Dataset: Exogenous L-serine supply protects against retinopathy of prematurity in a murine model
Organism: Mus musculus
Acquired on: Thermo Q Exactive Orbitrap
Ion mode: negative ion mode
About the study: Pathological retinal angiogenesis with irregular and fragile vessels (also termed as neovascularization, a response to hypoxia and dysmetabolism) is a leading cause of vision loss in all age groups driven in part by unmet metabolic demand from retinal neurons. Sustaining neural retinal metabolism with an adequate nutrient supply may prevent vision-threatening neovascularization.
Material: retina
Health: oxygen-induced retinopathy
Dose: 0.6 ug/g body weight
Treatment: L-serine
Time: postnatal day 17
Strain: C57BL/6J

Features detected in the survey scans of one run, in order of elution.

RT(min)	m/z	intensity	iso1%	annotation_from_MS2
9.08	163.0595	1.4e5	-
9.10	165.0389	2.0e5	-
9.14	282.0829	1.2e7	11	Guanosine, C10H13N5O5 [M-H]-
9.14	150.0406	4.5e5	5
9.14	565.1746	3.6e5	21
9.14	125.8986	2.0e5	-
9.14	125.8977	1.2e5	-
9.16	283.0805	1.6e5	5
9.19	91.0288	1.2e5	-
9.23	135.0283	3.1e6	3
9.23	145.0127	3.7e5	4
9.23	572.0787	1.2e5	20
9.25	210.9999	1.2e5	6
9.29	242.0327	6.4e5	6
9.38	172.9564	3.7e5	-
9.38	154.9458	2.0e5	-
9.42	165.0389	5.5e5	4
9.45	123.9006	6.2e5	-
9.49	142.9971	2.2e5	5
9.57	245.0419	2.7e6	6
9.57	173.0076	1.1e5	6
9.59	146.0808	2.0e5	5
9.61	179.0546	2.8e5	5
9.67	256.0483	1.3e5	9
9.69	172.9564	3.5e5	-
9.72	181.0274	1.1e6	3
9.77	195.0495	2.7e6	5
9.77	165.0177	2.6e6	7
9.77	121.0280	1.1e6	5
9.77	136.0389	3.2e5	5
9.82	116.0702	2.0e6	4
9.85	139.9830	6.7e6	1
9.85	122.0840	2.9e5	-
9.85	342.8967	1.5e5	-
9.92	180.0651	6.2e6	9
9.92	190.0924	8.6e5	-
9.92	383.1213	1.4e5	22
9.95	165.0389	7.1e5	4
9.95	157.0352	5.7e5	3
9.95	154.0164	1.4e5	-
9.95	116.9271	1.4e5	-
10.03	218.0656	3.0e5	8
10.03	174.9807	2.2e5	-
10.05	114.9348	3.5e5	-
10.05	254.9803	1.6e5	9
10.07	196.0270	2.0e6	4
10.07	174.0156	4.5e5	-
10.07	174.9820	3.3e5	8
10.07	71.0125	1.3e5	-
10.10	175.0231	5.1e7	7
10.10	87.0074	1.5e6	3
10.10	115.0022	1.5e6	4
10.10	351.0555	1.1e6	11
10.10	359.0414	6.5e5	12
10.10	253.0008	2.7e5	6
10.10	373.0375	2.1e5	16
10.10	308.0974	1.5e5	14
10.10	358.0451	1.5e5	-
10.10	234.9901	1.3e5	-
10.14	175.0642	2.3e5	12
10.14	116.9330	1.3e5	-
10.18	161.0441	1.0e6	5
10.18	132.8664	2.3e5	-
10.18	134.8634	1.4e5	-
10.23	215.9450	2.4e6	3
10.23	204.0499	2.3e5	6
10.23	522.0864	2.2e5	17
10.23	133.9902	1.2e5	-
10.25	346.0543	4.6e6	10
10.25	314.0175	2.8e5	7
10.25	231.0609	1.3e5	8
10.27	224.0220	7.9e5	5
10.27	124.0059	2.0e5	-
10.29	247.0381	1.9e5	9
10.31	146.0444	1.4e5	5
10.31	116.9271	1.2e5	-
10.34	188.0550	1.9e6	7
10.34	172.9565	1.4e5	-
10.34	128.0338	1.2e5	-
10.39	112.0390	6.1e5	4
10.39	190.0165	2.6e5	-
10.41	191.0182	2.5e5	-
10.43	109.0393	1.2e5	-
10.45	195.0496	6.7e5	5
10.45	241.0105	1.6e5	8
10.45	240.0170	1.2e5	-
10.56	174.0391	4.3e7	7
10.56	130.0494	2.9e6	3
10.56	88.0390	1.1e6	2
10.56	114.0182	6.0e5	3
10.56	156.0288	2.9e5	5
10.56	371.0694	2.2e5	13
10.56	115.0022	2.0e5	4
10.56	132.0287	1.2e5	-
10.61	196.0213	1.5e5	6
10.64	174.0809	1.8e5	-
10.68	172.9565	1.4e5	-
10.68	132.8663	1.1e5	-
10.70	314.0174	2.1e5	-
10.72	302.5321	2.9e5	4
10.72	182.9954	2.5e5	5
10.72	145.0127	1.2e5	-
10.74	606.0729	2.6e6	15
10.74	558.0629	2.8e5	16
10.74	173.9986	1.1e5	9
10.79	114.0546	1.9e6	4
10.79	173.9971	1.7e5	7
10.79	120.0684	1.6e5	-
10.85	124.0059	1.7e6	1
10.85	195.9906	1.0e6	4
10.85	152.0008	7.5e5	2
10.88	181.0703	3.4e5	6
10.90	147.0284	2.8e6	-
10.90	298.0225	1.6e6	7
10.90	135.0284	1.4e6	3
10.90	316.0330	6.8e5	8
10.90	207.0132	2.6e5	5
10.93	129.0178	1.0e6	4
10.95	191.0182	1.0e6	5
10.95	87.0074	5.9e5	2
10.95	306.0752	4.2e5	9
10.95	209.0288	2.7e5	6
10.95	101.0230	1.1e5	5
11.02	662.1007	8.4e5	19
11.02	540.0524	6.5e5	14
11.08	85.0282	1.8e5	-
11.08	133.0127	1.3e5	-
11.08	148.0317	1.2e5	19
11.11	323.0273	1.6e6	8
11.11	195.9906	2.4e5	-
11.11	152.0007	1.7e5	3
11.11	173.0917	1.7e5	7
11.13	141.0654	1.3e5	-
11.15	117.0178	3.0e6	3
11.15	73.0282	3.1e5	2
11.17	172.9564	1.6e5	-
11.19	152.9848	2.3e5	-
11.19	114.9349	2.3e5	-
11.22	110.9839	1.1e5	-
11.31	271.0028	2.3e5	-
11.37	124.0302	1.6e6	-
11.37	229.0104	2.7e5	-
11.37	626.0596	2.1e5	-
11.39	146.0443	2.3e7	5
11.39	79.9560	7.8e6	-
11.39	128.0337	2.5e6	5
11.39	102.0546	2.2e6	3
11.39	749.0791	6.3e5	-
11.39	93.9717	2.9e5	-
11.39	354.0253	1.1e5	-
11.42	124.0057	1.7e8	0
11.42	171.0048	1.3e6	4
11.42	125.0052	9.9e5	-
11.44	249.0207	1.1e7	4
11.44	125.0091	3.5e6	-
11.44	499.0500	3.1e6	9
11.44	624.0646	1.1e6	14
11.44	149.9851	5.7e5	-
11.44	296.0197	3.5e5	-
11.44	874.0936	3.5e5	33
11.44	374.0354	3.0e5	-
11.44	152.0581	2.2e5	-
11.44	146.0770	1.6e5	-
11.44	167.9957	1.3e5	-
11.44	543.0400	1.2e5	-
11.44	613.1390	1.2e5	25
11.46	81.9518	3.6e5	-
11.46	106.9794	3.0e5	-
11.46	751.0739	2.0e5	-
11.46	80.9639	1.3e5	-
11.46	250.0201	1.1e5	-
11.49	123.9806	1.6e6	2
11.49	146.0121	1.9e5	-
11.49	750.0813	1.2e5	-
11.55	132.0287	7.0e6	4
11.55	137.0392	2.0e5	-
11.57	88.0391	5.6e5	-
11.57	118.0496	5.1e5	-
11.59	78.9578	2.6e5	-
11.59	210.0271	1.9e5	-
11.59	282.0191	1.4e5	-
11.61	565.0465	1.0e6	15	Uridine diphosphate glucose, C15H24N2O17P2 [M-H]-
11.61	273.0369	1.2e5	-
11.64	347.0385	4.1e5	12
11.64	123.9818	3.8e5	-
11.68	239.0329	3.4e5	-
11.68	426.0208	3.1e5	11
11.68	253.0486	1.8e5	9
11.68	236.9866	1.6e5	-
11.68	123.9799	1.5e5	-
11.70	133.0126	1.4e7	4
11.72	115.0022	1.6e6	3
11.72	130.0495	5.7e5	4
11.72	71.0125	1.7e5	-
11.77	160.0600	8.3e5	5
11.77	132.9851	1.3e5	-
11.79	106.0396	1.0e6	2
11.79	101.0230	5.3e5	4
11.79	107.0349	3.5e5	-
11.79	285.1113	1.6e5	11
11.82	222.0969	5.1e5	7
11.82	410.1257	1.5e5	15
11.82	73.0282	1.2e5	-
11.95	399.1176	2.9e5	14
11.97	274.1031	1.5e6	9
11.97	229.0105	4.6e5	5
11.97	203.0658	3.6e5	9
11.97	185.0552	2.2e5	8
12.02	88.0540	1.3e5	-
12.07	88.0390	1.5e7	3
12.07	130.0606	5.3e6	3
12.07	112.0502	3.2e5	3
12.11	322.0432	3.5e5	10
12.11	259.0211	1.5e5	9
12.13	145.0602	2.3e7	5
12.13	127.0498	2.1e6	4
12.13	128.0338	1.2e6	4
12.15	131.0447	1.0e6	3
12.15	146.0573	1.2e5	-
12.17	145.0279	1.6e5	7
12.17	145.0917	1.4e5	-
12.19	229.0816	4.0e5	9
12.23	194.8671	1.2e5	-
12.26	135.0284	2.6e5	-
12.26	298.0225	1.3e5	-
12.28	296.0069	4.0e5	9
12.28	314.0175	3.4e5	7
12.28	402.9936	2.2e5	9
12.28	560.1391	2.0e5	14
12.30	166.0277	4.7e5	3
12.33	108.0110	1.9e5	-
12.33	333.0579	1.6e5	9
12.33	96.9853	1.3e5	-
12.35	138.9691	1.3e5	-
12.37	289.0318	2.9e5	8
12.39	96.9681	1.3e7	0
12.39	78.9577	8.6e6	-
12.39	194.9450	3.0e6	0
12.39	176.9344	2.4e6	0
12.39	292.9222	3.5e5	-
12.39	334.8783	2.4e5	6
12.39	158.9238	1.9e5	-
12.39	414.8445	1.6e5	4
12.42	154.0607	6.0e5	6
12.42	487.0986	2.2e5	15
12.42	163.0719	1.5e5	-
12.42	428.0250	1.4e5	12
12.46	96.9854	1.3e5	-
12.48	168.9892	1.6e5	-
12.52	401.0498	1.3e6	10
12.52	473.0799	1.5e5	12
12.52	96.0078	1.2e5	-
12.55	303.0821	8.3e6	11
12.55	285.0715	3.6e6	10
12.55	401.0584	1.9e6	10
12.55	151.0366	3.2e5	13
12.55	354.0711	2.7e5	9
12.55	128.0338	2.5e5	5
12.55	482.1007	1.6e5	16
12.57	171.0049	1.3e6	3
12.57	318.0945	4.6e5	9
12.57	256.0943	3.7e5	8
12.57	197.0206	2.9e5	5
12.66	289.0665	5.4e5	8
12.66	271.0560	2.6e5	12
12.66	180.5202	2.3e5	-
12.69	362.0493	5.6e6	10
12.69	460.0263	1.7e5	-
12.71	254.9120	9.6e5	-
12.71	104.0339	6.2e5	3
12.71	165.0390	2.7e5	5
12.71	196.8934	2.0e5	-
12.71	209.0289	1.4e5	8
12.73	74.0234	2.7e6	1
12.73	174.9454	1.1e6	-
12.73	236.9014	5.0e5	-
12.73	311.1674	3.6e5	17
12.73	325.1830	3.3e5	21
12.73	234.9123	2.4e5	-
12.73	314.8787	2.2e5	-
12.73	339.1986	2.1e5	19
12.73	297.1516	1.4e5	18
12.76	252.9230	1.8e5	-
12.78	146.0443	2.9e5	5
12.80	259.0212	7.7e5	6
12.80	184.9841	1.8e5	-
12.80	356.9980	1.2e5	-
12.84	401.0494	4.6e5	11
12.84	194.9353	2.5e5	-
12.86	275.0872	1.7e6	9
12.86	356.9885	2.5e5	6
12.86	373.0544	2.1e5	9
12.86	254.9024	1.1e5	-
12.89	214.0471	2.0e6	5
12.89	174.9359	9.0e5	-
12.89	445.0517	6.9e5	10
12.91	96.9410	1.4e5	-
12.93	79.9560	1.2e5	-
12.96	96.9586	2.2e7	0
12.96	194.9259	5.5e6	0
12.96	106.0396	4.7e5	4
12.96	107.0348	1.4e5	-
12.96	216.9079	1.3e5	-
12.96	97.9580	1.2e5	-
13.07	105.9345	2.5e5	-
13.07	165.0389	1.2e5	-
13.09	140.0102	7.3e6	2
13.09	78.9577	3.7e6	-
13.09	88.9866	6.8e5	1
13.09	259.0211	5.4e5	6
13.09	237.9873	1.7e5	-
13.09	241.0105	1.7e5	7
13.11	281.0296	3.5e5	4
13.16	386.0319	1.1e6	8
13.16	131.0811	8.3e5	4
13.16	174.0869	4.7e5	5
13.16	247.0557	1.5e5	7
13.18	173.0076	1.1e6	5
13.18	129.0178	6.8e5	3
13.18	85.0281	3.3e5	3
13.18	111.0073	1.2e5	4
13.18	123.9006	1.2e5	-
13.23	102.0546	3.0e6	3
13.23	336.0146	5.5e5	5
13.27	114.9349	2.4e5	-
13.30	124.0059	1.6e6	1
13.30	230.4070	1.3e5	-
13.30	165.9622	1.2e5	-
13.32	262.0555	1.6e5	11
13.34	261.0716	3.5e5	9
13.38	425.0793	8.4e5	11
13.38	114.9348	2.2e5	-
13.43	604.0686	1.7e5	16
13.45	579.0258	2.8e5	16
13.47	174.9455	2.5e5	-
13.47	194.9043	1.7e5	-
13.47	289.1142	1.2e5	10
13.47	172.9564	1.2e5	-
13.54	175.0233	1.5e6	5
13.54	157.0127	4.6e5	5
13.54	205.0339	2.7e5	7
13.61	182.0573	1.0e6	4
13.64	244.0578	6.4e5	6
13.68	611.1433	4.7e6	20
13.68	305.0674	1.5e6	20
13.68	248.0221	1.5e5	10
13.68	794.2091	1.1e5	23
13.73	87.0075	1.2e5	-
13.75	191.0182	1.1e7	6
13.75	179.0547	3.3e6	5
13.75	161.0441	2.0e5	6
13.75	173.0077	1.5e5	6
13.78	111.0073	1.1e6	4
13.78	367.1040	1.5e5	14
13.80	124.0059	4.2e5	-
13.82	225.0980	1.2e6	8
13.84	221.0588	2.7e5	7
13.84	442.0157	2.3e5	11
13.87	241.0581	1.2e5	7
13.99	112.0502	2.1e5	-
14.17	114.9348	1.8e5	-
14.19	174.9455	2.2e5	-
14.33	432.1245	1.1e5	16
14.37	85.0282	1.9e5	3
14.40	129.0178	2.4e5	4
14.72	116.9271	1.7e6	-
14.72	194.9044	1.6e6	-
14.72	195.9043	2.3e5	9
14.72	117.9272	1.7e5	-
14.74	272.8820	1.2e5	-
14.85	230.5284	7.6e5	14
14.85	462.0655	4.9e5	13
14.88	535.0830	2.3e5	33
14.99	112.9358	4.4e6	-
14.99	114.9316	3.7e5	-
14.99	114.9347	1.7e5	3
15.34	107.0349	1.8e5	3
15.36	106.0396	5.1e5	4
15.46	173.9560	1.2e5	14
15.48	172.9564	1.5e6	-
15.48	154.9459	7.6e5	-
15.48	232.9234	1.8e5	-
15.48	196.9928	1.5e5	4
15.61	320.0610	1.4e7	12
15.61	302.0506	7.6e6	11
15.61	240.0501	2.2e6	9
15.61	419.9862	4.6e5	10
15.61	216.0500	4.0e5	8
15.61	159.5261	2.9e5	12
15.61	641.1304	2.6e5	21
15.61	128.0339	2.0e5	5
15.61	172.0601	1.7e5	8
15.61	196.0601	1.6e5	8
15.61	663.1126	1.4e5	23
15.65	110.0233	1.1e6	4
15.65	284.0401	2.4e5	12
15.65	111.0073	2.2e5	5
15.70	342.0428	2.7e5	12
15.92	124.0059	1.7e5	-
16.06	114.9348	1.9e5	-
